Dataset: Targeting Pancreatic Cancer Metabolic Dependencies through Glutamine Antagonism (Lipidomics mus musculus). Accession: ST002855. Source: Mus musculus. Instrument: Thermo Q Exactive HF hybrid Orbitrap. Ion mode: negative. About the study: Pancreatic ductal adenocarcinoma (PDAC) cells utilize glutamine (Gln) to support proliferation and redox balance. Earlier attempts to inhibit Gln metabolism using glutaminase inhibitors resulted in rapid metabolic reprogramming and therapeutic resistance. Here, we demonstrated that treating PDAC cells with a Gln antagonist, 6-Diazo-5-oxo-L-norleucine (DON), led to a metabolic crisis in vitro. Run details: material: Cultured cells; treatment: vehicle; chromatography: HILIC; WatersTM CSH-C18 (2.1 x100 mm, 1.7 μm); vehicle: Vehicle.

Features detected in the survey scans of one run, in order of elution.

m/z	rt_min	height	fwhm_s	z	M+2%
957.5431	11.96	2.0e4	12	1	-
834.5044	11.96	1.9e4	13	1	35
1522.1074	11.96	1.7e4	8	1	63
998.5107	11.96	1.4e4	11	1	34
790.9451	11.96	1.3e4	8	-	-
886.4655	11.96	1.2e4	12	1	38
1025.5308	11.96	1.2e4	13	1	-
727.4539	11.96	1.0e4	13	1	-
986.7808	11.96	8.8e3	13	1	-
1508.0903	11.96	8.6e3	8	-	-
1008.7277	11.96	8.5e3	11	1	-
1098.5399	11.96	8.4e3	12	1	-
450.3160	11.96	8.4e3	18	-	-
874.5211	11.96	6.8e3	11	-	-
984.4939	11.96	6.3e3	16	-	-
1590.0924	11.96	6.2e3	8	1	-
553.8749	11.99	5.1e4	4	-	-
722.5140	11.99	2.9e4	16	1	-
790.1684	11.99	2.2e4	11	1	-
930.5227	11.99	2.0e4	12	1	29
1036.5704	11.99	1.6e4	12	1	-
850.4908	11.99	1.6e4	13	-	-
861.5238	11.99	1.4e4	13	1	22
932.4929	11.99	1.4e4	14	-	-
1030.5529	11.99	1.2e4	12	1	-
913.4852	11.99	1.0e4	11	1	-
1104.5581	11.99	1.0e4	13	1	-
655.9434	11.99	1.0e4	9	-	-
789.5606	11.99	9.2e3	13	-	-
1014.4957	11.99	9.1e3	9	1	36
1014.8116	11.99	7.8e3	11	-	-
1039.5455	11.99	7.3e3	12	1	-
432.9536	11.99	6.8e3	7	-	-
378.1534	11.99	6.5e3	13	-	-
1068.7827	11.99	6.3e3	8	1	-
1008.5394	12.01	2.6e4	14	-	-
790.9639	12.01	1.6e4	8	1	-
917.5105	12.01	1.1e4	12	1	-
805.5403	12.01	8.5e3	11	-	-
828.5758	12.01	8.3e3	24	1	-
